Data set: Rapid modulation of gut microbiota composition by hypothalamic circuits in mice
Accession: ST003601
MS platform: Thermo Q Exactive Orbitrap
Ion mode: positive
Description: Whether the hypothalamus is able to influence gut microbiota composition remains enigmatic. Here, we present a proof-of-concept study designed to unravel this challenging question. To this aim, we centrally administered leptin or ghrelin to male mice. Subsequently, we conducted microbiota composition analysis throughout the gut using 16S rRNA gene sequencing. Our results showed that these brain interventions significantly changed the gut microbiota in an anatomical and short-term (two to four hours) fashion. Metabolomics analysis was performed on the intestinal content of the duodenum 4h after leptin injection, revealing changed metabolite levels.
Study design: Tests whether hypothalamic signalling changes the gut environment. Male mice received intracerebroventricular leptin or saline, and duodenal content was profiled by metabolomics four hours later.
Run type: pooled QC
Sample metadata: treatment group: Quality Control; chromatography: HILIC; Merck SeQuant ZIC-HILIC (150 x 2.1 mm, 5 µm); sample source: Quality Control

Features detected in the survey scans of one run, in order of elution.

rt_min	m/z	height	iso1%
3.60	258.279	1.1e6	-
3.60	180.138	6.3e5	13
3.60	690.506	4.1e5	39
3.60	371.228	3.7e5	18
3.60	454.266	3.4e5	23
3.60	256.263	3.2e5	-
3.60	718.537	3.1e5	51
3.60	168.065	3.1e5	-
3.60	358.331	2.7e5	23
3.60	328.248	2.6e5	-
3.60	126.066	2.4e5	-
3.60	240.123	1.7e5	-
3.60	367.237	1.6e5	-
3.60	486.292	1.3e5	-
3.60	759.435	9.8e4	-
3.60	588.299	8.7e4	-
3.60	276.101	8.2e4	-
3.60	534.328	6.1e4	-
3.60	162.128	6.0e4	-
3.60	267.172	5.9e4	-
3.60	512.267	5.8e4	-
3.60	114.062	5.4e4	-
3.60	168.123	4.8e4	-
3.60	192.175	4.4e4	-
3.65	482.293	6.7e5	-
3.65	228.232	4.6e5	-
3.65	140.071	4.1e5	-
3.65	343.197	3.6e5	-
3.65	331.161	1.7e5	-
3.65	148.048	1.6e5	-
3.65	393.151	1.4e5	-
3.65	102.037	1.2e5	-
3.65	193.170	1.2e5	-
3.65	286.139	1.1e5	-
3.65	103.955	9.8e4	-
3.65	108.081	6.1e4	-
3.65	504.207	5.5e4	-
3.65	475.239	4.2e4	-
3.65	348.289	3.7e4	-
3.65	466.289	3.6e4	-
3.70	230.248	1.8e6	-
3.70	414.372	1.6e6	27
3.70	428.388	1.5e6	31
3.70	125.096	9.6e5	10
3.70	647.339	6.2e5	38
3.70	115.050	5.4e5	-
3.70	257.113	3.8e5	-
3.70	131.016	3.7e5	-
3.70	144.065	2.3e5	-
3.70	442.367	1.8e5	-
3.70	154.061	9.9e4	-
3.70	189.069	6.4e4	-
3.70	110.060	5.8e4	-
3.70	470.297	4.8e4	-
3.70	86.024	4.2e4	-
3.70	107.060	4.1e4	-
3.70	661.318	3.8e4	-
3.76	221.110	1.4e6	-
3.76	306.111	5.6e5	11
3.76	234.079	5.3e5	-
3.76	426.373	5.0e5	32
3.76	289.227	3.9e5	-
3.76	154.122	2.7e5	-
3.76	152.107	2.6e5	-
3.76	194.117	2.2e5	-
3.76	412.357	1.6e5	-
3.76	387.223	1.5e5	-
3.76	424.356	1.5e5	-
3.76	178.159	6.9e4	-
3.76	227.154	5.4e4	-
3.76	369.215	5.3e4	-
3.76	105.953	5.0e4	-
3.76	514.323	4.8e4	-
3.76	105.074	3.5e4	-
3.81	430.404	1.9e6	29
3.81	446.224	4.1e5	-
3.81	286.176	2.1e5	-
3.81	83.040	2.0e5	-
3.81	517.347	1.6e5	-
3.81	402.198	1.5e5	38
3.81	498.325	1.4e5	-
3.81	316.186	1.0e5	-
3.81	419.224	6.0e4	-
3.81	196.133	5.6e4	-
3.87	182.190	1.1e6	12
3.87	416.388	5.5e5	26
3.87	210.128	1.4e5	-
3.87	456.281	3.9e4	-
3.92	326.207	1.4e5	-
3.92	349.248	9.7e4	-
3.92	179.154	7.2e4	-
3.92	442.230	6.7e4	-
3.92	205.170	6.4e4	-
3.92	183.076	5.9e4	-
3.92	196.108	5.3e4	-
3.92	517.264	4.9e4	-
3.98	464.282	8.5e5	-
3.98	83.058	4.4e5	-
3.98	60.045	3.7e5	-
3.98	220.100	3.2e5	12
3.98	155.154	2.5e5	-
3.98	403.164	1.2e5	-
3.98	257.165	1.1e5	-
3.98	414.234	9.6e4	-
3.98	440.250	7.6e4	-
3.98	371.192	7.2e4	-
3.98	176.143	6.7e4	-
3.98	218.165	6.3e4	-
3.98	442.266	6.2e4	-
3.98	384.186	5.8e4	-
3.98	236.201	5.6e4	-
3.98	316.150	5.4e4	-
3.98	326.170	5.1e4	-
3.98	587.340	5.0e4	-
3.98	164.143	4.4e4	-
3.98	548.324	4.3e4	-
3.98	503.301	4.0e4	-
3.98	550.340	3.7e4	-
4.03	226.122	1.3e6	-
4.03	196.112	4.2e5	-
4.03	580.243	1.8e5	27
4.03	545.293	1.5e5	-
4.03	517.370	1.2e5	-
4.03	211.108	9.3e4	-
4.03	402.357	8.0e4	-
4.03	249.054	5.1e4	-
4.03	184.133	4.2e4	-
4.08	122.096	9.1e5	-
4.08	173.132	8.0e5	-
4.08	222.185	2.6e5	-
4.08	358.331	1.7e5	-
4.08	142.159	1.4e5	-
4.08	517.362	1.3e5	-
4.08	165.138	9.2e4	-
4.08	526.264	5.3e4	-
4.08	517.382	4.2e4	-
4.08	500.342	4.0e4	-
4.14	102.066	1.9e6	-
4.14	180.138	3.3e5	-
4.14	465.285	2.4e5	-
4.14	186.221	2.2e5	-
4.14	191.154	2.0e5	-
4.14	227.139	1.7e5	-
4.14	601.319	8.7e4	-
4.14	401.239	6.5e4	-
4.14	129.331	5.2e4	-
4.14	534.357	5.0e4	-
4.14	222.135	4.6e4	-
4.14	105.070	4.4e4	-
4.14	144.081	4.4e4	-
4.14	664.364	3.4e4	-
4.14	143.118	3.4e4	-
4.19	444.383	1.0e6	32
4.19	162.128	2.8e5	-
4.19	104.053	1.8e5	-
4.19	240.196	1.6e5	-
4.19	375.187	1.6e5	-
4.19	387.187	1.4e5	-
4.19	215.139	1.3e5	-
4.19	204.149	1.1e5	-
4.19	208.169	1.1e5	-
4.19	229.118	1.1e5	-
4.19	503.315	1.0e5	-
4.19	178.123	7.1e4	-
4.19	329.182	6.4e4	-
4.19	310.059	6.1e4	-
4.19	187.123	5.3e4	-
4.19	330.300	5.0e4	-
4.19	170.096	3.9e4	-
4.25	312.191	8.8e5	15
4.25	414.336	2.7e5	-
4.25	442.368	2.4e5	36
4.25	496.326	1.3e5	-
4.25	332.298	7.2e4	-
4.25	239.139	6.7e4	-
4.25	301.248	5.0e4	-
4.30	158.100	3.0e5	-
4.30	320.160	2.1e5	-
4.30	226.144	1.9e5	-
4.30	261.108	1.8e5	-
4.30	196.170	1.4e5	-
4.30	661.318	1.2e5	-
4.30	513.353	8.4e4	-
4.30	440.352	7.6e4	-
4.30	417.234	7.2e4	-
4.30	148.060	5.1e4	-
4.30	81.048	4.9e4	-
4.30	103.095	4.9e4	-
4.30	139.123	4.8e4	-
4.30	526.286	4.5e4	-
4.30	240.159	4.1e4	-
4.30	161.107	4.1e4	-
4.30	425.337	3.9e4	-
4.30	634.539	3.6e4	-
4.36	496.272	4.1e5	28
4.36	60.045	3.6e5	-
4.36	514.283	3.5e5	30
4.36	430.367	3.2e5	26
4.36	163.123	1.5e5	-
4.36	219.097	1.4e5	-
4.36	767.400	1.4e5	-
4.36	781.379	1.3e5	-
4.36	177.139	6.5e4	-
4.41	160.170	9.1e5	-
4.41	515.315	7.4e5	25
4.41	534.308	5.1e5	-
4.41	138.042	4.6e5	-
4.41	446.399	4.4e5	33
4.41	150.128	3.0e5	-
4.41	372.347	2.7e5	22
4.41	174.102	2.7e5	-
4.41	498.288	2.2e5	-
4.41	173.107	1.7e5	-
4.41	84.066	8.0e4	-
4.41	195.149	7.0e4	-
4.41	136.112	5.8e4	-
4.47	636.342	1.5e6	30
4.47	316.211	7.7e5	18
4.47	155.107	3.6e5	-
4.47	342.300	3.2e5	-
4.47	513.299	2.1e5	-
4.47	312.130	1.9e5	-
4.47	269.100	1.4e5	-
4.47	121.040	1.3e5	-
4.47	180.088	6.9e4	-
4.47	95.064	5.9e4	-
4.47	330.279	5.0e4	-
4.52	650.321	9.9e5	40
4.52	182.154	6.8e5	15
4.52	137.054	5.8e5	-
4.52	72.081	4.6e5	-
4.52	137.058	4.0e5	-
4.52	634.327	3.0e5	-
4.52	373.207	2.9e5	-
4.52	272.185	2.2e5	-
4.52	136.038	1.9e5	-
4.52	190.134	1.8e5	-
4.52	293.185	1.5e5	-
4.52	67.029	1.4e5	-
4.52	166.072	1.4e5	-
4.52	868.459	1.4e5	-
4.52	200.107	1.2e5	-
4.52	115.123	1.1e5	-
4.52	786.358	9.9e4	-
4.52	573.356	9.5e4	-
4.52	182.103	9.3e4	-
4.52	137.018	7.9e4	-
4.52	358.331	7.1e4	-
4.52	258.206	5.3e4	-
4.52	97.076	5.3e4	-
4.52	131.118	5.3e4	-
4.52	552.207	5.2e4	-
4.52	81.064	4.7e4	-
4.52	199.180	4.3e4	-
4.57	100.076	1.3e6	-
4.57	274.081	9.4e5	-
4.57	154.072	8.5e5	-
4.57	272.160	6.2e5	-
4.57	480.354	6.2e5	29
4.57	250.104	6.0e5	-
4.57	110.035	4.5e5	-
4.57	119.035	4.1e5	-
4.57	183.091	3.8e5	-
4.57	159.028	3.2e5	-
4.57	883.554	3.1e5	55
4.57	361.171	2.6e5	28
4.57	290.134	2.0e5	-
4.57	692.367	1.6e5	-
4.57	300.289	1.6e5	-
4.57	197.078	1.5e5	-
4.57	357.213	1.5e5	-
4.57	175.002	1.5e5	-
4.57	68.270	1.5e5	-
4.57	347.134	1.2e5	-
4.57	401.239	1.2e5	-
4.57	67.029	1.2e5	-
4.57	160.062	1.1e5	-
4.57	197.092	9.8e4	-
4.57	140.070	8.8e4	-
4.57	671.217	8.1e4	-
4.57	161.092	8.1e4	-
4.57	125.107	7.4e4	-
4.57	360.165	6.7e4	-
4.57	268.140	6.2e4	-
4.57	409.314	6.1e4	-
4.57	321.217	5.8e4	-
4.57	790.555	5.5e4	-
4.63	84.057	7.2e5	-
4.63	652.338	7.1e5	39
4.63	885.570	5.3e5	47
4.63	764.543	4.6e5	41
4.63	137.056	4.5e5	-
4.63	160.133	4.4e5	-
4.63	98.060	3.4e5	-
4.63	792.575	2.1e5	65
4.63	494.347	1.1e5	-
4.63	231.170	8.2e4	-
4.63	521.511	5.8e4	-
4.63	238.143	5.5e4	-
4.63	217.118	5.0e4	-
4.63	222.149	4.5e4	-
4.63	458.362	4.5e4	-
4.63	89.071	4.3e4	-
4.63	474.233	4.1e4	-
4.63	388.305	4.1e4	-
4.63	131.081	3.9e4	-
4.68	766.559	1.2e6	45
4.68	74.096	1.1e6	7
4.68	272.100	9.1e5	12
4.68	137.002	6.8e5	-
4.68	387.223	3.7e5	16
4.68	145.133	1.7e5	-
4.68	131.090	1.6e5	-
4.68	432.209	1.1e5	-
4.68	123.085	1.1e5	-
4.68	432.280	1.1e5	-
4.68	82.053	1.1e5	-
4.68	276.101	1.0e5	-
4.68	397.244	7.6e4	-
4.68	566.227	7.5e4	-
4.68	488.270	6.8e4	-
4.68	95.056	6.1e4	-
4.68	87.055	3.4e4	-
4.73	130.159	1.8e6	9
4.73	88.039	7.6e5	-
4.73	369.213	1.7e5	-
4.73	150.077	1.6e5	-
4.73	344.227	1.4e5	-
4.73	141.113	1.4e5	-
4.73	331.096	1.3e5	-
4.73	79.990	1.2e5	-
4.73	388.254	1.2e5	-
4.73	76.076	1.1e5	-
4.73	151.123	1.0e5	-
4.73	308.097	9.9e4	-
4.73	100.112	8.8e4	-
4.73	749.530	7.6e4	-
4.73	294.227	7.0e4	-
4.73	332.145	6.6e4	-
4.73	158.096	5.5e4	-
4.73	110.054	5.4e4	-
4.73	292.096	5.2e4	-
4.73	72.044	4.4e4	-
4.73	71.060	4.2e4	-
4.79	118.086	1.8e6	-
4.79	259.201	3.9e5	14
4.79	229.170	1.4e5	-
4.79	267.097	1.4e5	-
4.79	343.197	6.4e4	-
4.79	114.070	5.2e4	-
4.84	130.050	2.0e6	6
4.84	310.164	8.8e5	18
4.84	172.060	5.9e5	-
4.84	340.125	3.6e5	-
4.84	171.076	2.6e5	-
4.84	147.076	1.6e5	-
4.84	273.123	9.3e4	-
4.84	211.069	8.1e4	-
4.84	122.027	7.4e4	-
4.84	302.171	6.0e4	-
4.84	389.182	5.4e4	-
4.84	258.144	5.1e4	-
4.84	144.081	5.0e4	-
4.90	90.055	1.9e6	-
4.90	116.071	1.7e6	-
4.90	247.129	7.6e5	-
4.90	220.100	7.3e5	9
4.90	229.118	6.5e5	-
4.90	168.065	5.4e5	10
4.90	60.045	5.1e5	-
4.90	88.076	4.6e5	-
4.90	120.081	4.5e5	-
4.90	390.321	3.8e5	25
4.90	432.383	2.3e5	29
4.90	498.324	1.9e5	25
4.90	210.092	1.8e5	-
4.90	84.044	1.7e5	-
4.90	334.160	1.7e5	-
4.90	229.154	1.7e5	-
4.90	371.228	1.6e5	-
4.90	148.037	1.5e5	-
4.90	291.100	1.5e5	-
4.90	150.055	1.5e5	-
4.90	156.138	1.4e5	-
4.90	124.076	1.4e5	-
4.90	274.139	1.3e5	-
4.90	503.246	1.3e5	-
4.90	430.229	1.3e5	-
4.90	174.185	1.3e5	-
4.90	520.272	1.2e5	-
4.90	543.313	1.1e5	-
4.90	232.118	1.0e5	-
4.90	740.520	1.0e5	52
4.90	148.049	1.0e5	-
4.90	300.326	9.2e4	-
4.90	136.112	8.9e4	-
4.90	170.081	8.9e4	-
4.90	470.260	8.3e4	-
4.90	742.536	7.9e4	-
4.90	123.117	7.8e4	-
